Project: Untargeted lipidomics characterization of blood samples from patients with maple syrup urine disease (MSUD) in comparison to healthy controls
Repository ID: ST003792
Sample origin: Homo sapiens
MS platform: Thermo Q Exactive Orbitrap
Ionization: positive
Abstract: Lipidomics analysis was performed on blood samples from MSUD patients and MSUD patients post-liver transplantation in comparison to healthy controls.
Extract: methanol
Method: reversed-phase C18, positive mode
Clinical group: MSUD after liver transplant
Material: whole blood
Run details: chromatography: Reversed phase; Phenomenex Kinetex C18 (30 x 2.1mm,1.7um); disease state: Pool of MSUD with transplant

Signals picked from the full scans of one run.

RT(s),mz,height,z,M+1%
253,206.1026,2.0e4,-,-
253,334.1862,2.0e4,-,-
253,171.0654,1.9e4,-,-
253,452.3950,1.9e4,-,-
254,243.1595,1.9e4,-,-
254,271.1542,1.8e4,-,-
257,290.1600,5.0e4,-,-
257,204.0200,3.3e4,-,-
257,731.6062,2.9e4,-,-
257,271.2269,2.5e4,-,-
257,817.7066,2.4e4,-,-
257,551.4717,2.3e4,-,-
257,232.1736,2.1e4,-,-
257,391.2580,2.1e4,-,-
257,210.1492,2.1e4,-,-
257,223.1332,2.1e4,-,-
257,274.1649,2.0e4,-,-
257,231.1231,2.0e4,-,-
257,269.2113,2.0e4,-,-
257,290.2692,2.0e4,-,-
257,326.2541,1.8e4,-,-
258,354.2768,2.8e4,-,-
258,469.4252,2.2e4,-,-
258,196.1578,2.2e4,-,-
258,306.1549,2.2e4,-,-
260,520.5098,2.2e4,-,-
260,540.4471,2.2e4,-,-
260,326.3784,2.1e4,-,-
260,185.1732,1.7e4,-,-
261,344.2258,1.3e5,-,-
261,214.1440,1.2e5,-,-
261,247.0508,7.6e4,-,-
261,465.3777,3.9e4,-,-
261,604.4060,2.7e4,-,-
261,922.6671,2.5e4,-,-
261,253.1803,2.2e4,-,-
261,254.1753,2.1e4,-,-
261,399.3588,2.1e4,-,-
261,576.3751,2.0e4,-,-
261,461.3632,1.9e4,-,-
261,552.4846,1.8e4,-,-
261,314.1471,1.8e4,-,-
261,509.4606,1.7e4,-,-
262,330.2100,9.4e4,-,-
262,421.3220,4.7e4,-,-
262,684.3967,2.3e4,-,-
262,195.1858,2.1e4,-,-
264,452.3951,1.9e4,-,-
264,590.3909,1.7e4,-,-
265,304.1757,2.4e4,-,-
265,418.3895,1.9e4,-,-
267,182.1906,2.9e4,-,-
269,680.4805,3.7e4,1,45
269,468.3901,2.6e4,-,-
269,265.1432,2.3e4,-,-
269,395.3567,1.8e4,-,-
269,852.8019,1.7e4,-,-
270,474.3807,3.4e4,-,-
270,500.3889,2.3e4,-,-
271,429.2405,7.3e4,-,-
271,815.6311,2.6e4,-,-
271,441.3725,2.4e4,-,-
271,512.4164,2.4e4,-,-
271,797.7419,2.1e4,-,-
271,142.1422,2.0e4,-,-
271,409.2715,2.0e4,-,-
271,618.4214,1.9e4,-,-
271,612.9852,1.8e4,-,-
271,271.1541,1.8e4,-,-
271,267.1596,1.8e4,-,-
271,277.1280,1.7e4,-,-
271,334.1863,1.7e4,-,-
273,443.3054,5.3e4,-,-
273,782.7230,2.7e4,-,-
273,580.4171,2.3e4,-,-
273,161.1538,2.2e4,-,-
273,311.2947,2.0e4,-,-
273,646.4540,1.9e4,-,-
275,163.1694,2.8e4,-,-
275,219.1746,2.1e4,-,-
275,256.1758,2.0e4,-,-
275,139.0391,1.9e4,-,-
275,364.2566,1.8e4,-,-
277,311.1042,1.9e4,-,-
277,216.1597,1.9e4,-,-
277,672.5442,1.7e4,-,-
278,595.4976,2.5e4,-,-
278,318.1912,2.5e4,-,-
278,480.9269,1.9e4,-,-
278,473.3603,1.9e4,-,-
279,683.5499,2.8e4,-,-
279,424.3636,1.8e4,-,-
279,552.1973,1.8e4,-,-
281,902.6777,2.8e4,-,-
281,462.4156,2.4e4,-,-
281,771.6026,2.2e4,-,-
282,632.4373,2.0e4,-,-
282,399.2508,1.9e4,-,-
282,348.2019,1.9e4,-,-
282,391.2580,1.8e4,-,-
282,450.2781,1.7e4,-,-
284,343.2956,1.5e5,-,-
284,449.3381,1.2e5,1,30
284,516.2090,9.8e4,1,30
284,290.0817,6.2e4,-,-
284,371.3259,5.6e4,-,-
284,382.1712,3.7e4,-,-
284,562.9298,2.3e4,-,-
284,835.6183,2.2e4,-,-
284,789.6190,2.1e4,-,-
284,228.2097,2.1e4,-,-
284,451.3617,1.8e4,-,-
286,323.0976,3.2e5,1,14
286,157.1702,2.9e5,1,10
286,256.1844,1.4e5,-,-
286,340.1243,1.1e5,-,-
286,360.1504,9.2e4,-,-
286,332.3314,7.3e4,-,-
286,430.3895,7.0e4,-,-
286,262.1502,6.8e4,-,-
286,304.3002,6.3e4,-,-
286,402.3582,4.1e4,-,-
286,326.3784,4.1e4,-,-
286,547.3611,4.1e4,-,-
286,212.1970,3.8e4,-,-
286,271.0508,3.6e4,-,-
286,635.4132,3.2e4,-,-
286,591.3881,3.0e4,-,-
286,503.3349,2.9e4,-,-
286,146.1541,2.7e4,-,-
286,679.4395,2.5e4,-,-
286,550.6290,2.4e4,-,-
286,788.6718,1.9e4,-,-
286,817.7080,1.9e4,-,-
287,132.1386,3.4e5,1,7
287,261.1812,2.7e5,-,-
287,200.0597,2.4e5,-,-
287,139.9881,2.4e5,-,-
287,260.1174,2.0e5,-,-
287,200.9970,1.8e5,-,-
287,235.2384,1.7e5,-,-
287,181.0147,1.6e5,-,-
287,219.0907,1.6e5,-,-
287,361.0535,1.3e5,-,-
287,279.1483,1.1e5,-,-
287,249.2540,9.6e4,-,-
287,141.9836,9.4e4,-,-
287,218.0325,7.7e4,-,-
287,199.9993,7.6e4,-,-
287,263.1344,7.6e4,-,-
287,261.1551,7.5e4,-,-
287,202.0927,7.4e4,-,-
287,150.1280,7.0e4,-,-
287,181.0287,6.7e4,-,-
287,260.1544,5.9e4,-,-
287,183.0102,5.6e4,-,-
287,159.0192,5.5e4,-,-
287,241.0864,5.5e4,-,-
287,186.0798,5.3e4,-,-
287,443.3347,4.9e4,-,-
287,218.1073,4.4e4,-,-
287,487.3613,4.0e4,-,-
287,140.9859,3.7e4,-,-
287,441.2978,2.1e4,-,-
288,284.3315,1.3e5,1,21
288,368.4256,1.3e5,1,27
288,365.1061,1.1e5,-,-
288,339.1404,1.1e5,-,-
288,413.2665,9.0e4,1,28
288,331.2094,8.9e4,-,-
288,357.1475,6.6e4,-,-
288,164.1284,6.4e4,-,-
288,342.3371,6.2e4,-,-
288,366.3372,5.6e4,-,-
288,399.3087,3.9e4,-,-
288,185.0824,3.8e4,-,-
288,221.1235,3.6e4,-,-
288,370.3685,3.5e4,-,-
288,340.3943,3.3e4,-,-
288,368.3528,3.1e4,-,-
288,312.3627,2.8e4,-,-
288,305.1574,2.7e4,-,-
288,387.1369,2.4e4,-,-
288,612.9854,2.2e4,-,-
288,317.1940,1.5e4,-,-
290,146.1654,2.5e5,-,-
290,233.1499,1.4e5,-,-
290,261.1312,1.3e5,1,12
290,350.0156,1.1e5,-,-
290,349.0181,8.3e4,-,-
290,158.1654,5.4e4,-,-
290,257.9331,4.4e4,-,-
291,133.1338,5.6e4,-,-
291,247.1664,2.3e4,-,-
291,473.2653,2.2e4,-,-
291,347.1834,1.5e4,-,-
294,718.5391,3.3e4,-,-
294,1368.1589,3.0e4,-,-
294,744.5541,1.8e4,-,-
295,202.1440,1.1e4,-,-
